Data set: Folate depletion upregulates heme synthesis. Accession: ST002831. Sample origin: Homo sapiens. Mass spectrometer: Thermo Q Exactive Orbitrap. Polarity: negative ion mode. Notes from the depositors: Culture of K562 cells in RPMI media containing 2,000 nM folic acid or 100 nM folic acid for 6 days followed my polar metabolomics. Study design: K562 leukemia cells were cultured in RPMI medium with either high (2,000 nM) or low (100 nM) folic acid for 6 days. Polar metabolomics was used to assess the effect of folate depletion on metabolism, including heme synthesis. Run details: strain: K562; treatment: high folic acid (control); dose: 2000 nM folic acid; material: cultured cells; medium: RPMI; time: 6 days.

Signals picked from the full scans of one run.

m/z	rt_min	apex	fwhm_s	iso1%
241.012	11.40	9.9e5	12	7
335.006	11.45	2.8e6	11	10
118.998	11.49	2.0e7	15	3
246.990	11.49	1.0e6	9	6
338.066	11.62	2.7e6	11	11
241.035	11.67	1.1e6	17	10
346.042	11.71	9.4e5	13	12
279.035	11.73	2.0e6	10	9
336.057	11.75	6.3e6	18	12
166.975	11.75	1.7e6	15	4
88.988	11.75	1.4e6	7	-
611.147	11.78	1.6e7	12	25
305.068	11.82	6.3e6	13	24
158.009	11.82	9.6e5	13	6
88.988	11.89	1.9e7	13	2
220.939	11.89	3.3e6	9	4
210.972	11.89	1.8e6	13	-
288.949	11.89	1.6e6	13	-
298.917	11.89	1.2e6	7	-
148.955	11.89	9.6e5	11	-
275.017	11.93	1.2e6	13	8
251.961	11.96	1.2e6	14	21
96.960	11.96	1.0e6	9	-
482.960	11.98	2.3e7	14	10
504.929	11.98	1.9e6	15	25
402.995	11.98	1.7e6	14	10
434.025	12.00	1.2e6	9	12
194.927	12.07	7.7e6	11	-
374.037	12.07	3.1e6	41	-
338.989	12.11	2.1e7	14	7
173.009	12.14	1.4e6	17	7
129.019	12.14	1.4e6	17	-
174.041	12.14	8.8e5	13	7
191.020	12.18	3.3e7	20	7
343.031	12.18	1.2e7	15	15
299.041	12.18	8.1e6	14	13
111.009	12.18	2.9e6	20	6
264.952	12.18	1.1e6	32	4
481.977	12.29	5.1e6	14	9
361.041	12.47	1.7e6	21	15
157.014	12.55	1.7e7	20	7
269.030	12.55	1.6e7	18	12
313.020	12.56	4.6e6	18	13
135.030	12.73	1.0e6	35	-
334.041	12.91	1.6e6	12	11
579.027	12.95	2.6e6	13	17
521.983	12.97	3.6e6	15	12
374.037	13.02	9.1e6	13	15
321.046	13.27	1.4e6	14	13
135.030	13.35	1.2e6	20	-
350.037	13.46	1.1e6	12	14
320.062	13.55	1.2e7	11	12
240.051	13.55	1.2e6	10	11
302.052	13.56	6.9e6	11	12
227.020	14.33	2.4e6	21	9
173.104	14.55	1.2e7	22	7
131.082	14.58	2.8e6	22	6
369.198	14.58	9.5e5	17	13
135.030	14.62	2.1e6	89	-
172.958	14.76	1.4e6	221	-
94.981	15.35	1.8e6	68	-
135.030	15.64	2.8e6	9	5
186.004	15.64	1.7e6	9	-
114.020	15.64	1.5e6	9	-
94.981	16.48	1.7e6	13	-
135.030	16.77	1.3e6	7	-
94.981	16.81	1.6e6	109	-
145.983	18.88	1.5e6	19	-
579.811	18.95	3.4e6	17	-
295.906	18.95	2.2e6	23	-
368.383	18.95	1.9e6	19	51
144.975	18.95	1.5e6	32	-
314.899	18.95	1.3e6	22	-
348.888	18.95	1.3e6	20	-
877.711	18.95	1.3e6	19	16
190.943	18.95	1.2e6	28	-
526.827	18.95	1.1e6	19	19
401.369	18.97	2.0e6	18	-
122.967	18.99	5.6e7	30	2
100.985	18.99	1.7e7	34	-
166.957	18.99	8.3e6	32	-
206.950	18.99	7.8e6	30	3
718.763	18.99	6.5e6	19	10
930.692	18.99	4.5e6	19	12
685.778	18.99	4.0e6	17	-
844.726	18.99	1.6e6	19	15
652.790	18.99	1.4e6	18	-
440.860	19.01	2.4e7	22	5
665.779	19.01	4.2e6	18	15
348.387	19.01	2.2e6	19	-
188.939	19.02	9.2e7	30	2
228.931	19.02	8.2e7	27	3
400.868	19.02	5.9e7	22	5
294.903	19.02	5.8e7	26	-
334.896	19.02	4.8e7	23	4
347.885	19.02	2.5e7	20	-
367.882	19.02	1.9e7	20	5
612.798	19.02	1.5e7	20	8
506.831	19.02	1.5e7	22	7
824.728	19.02	9.6e6	21	11
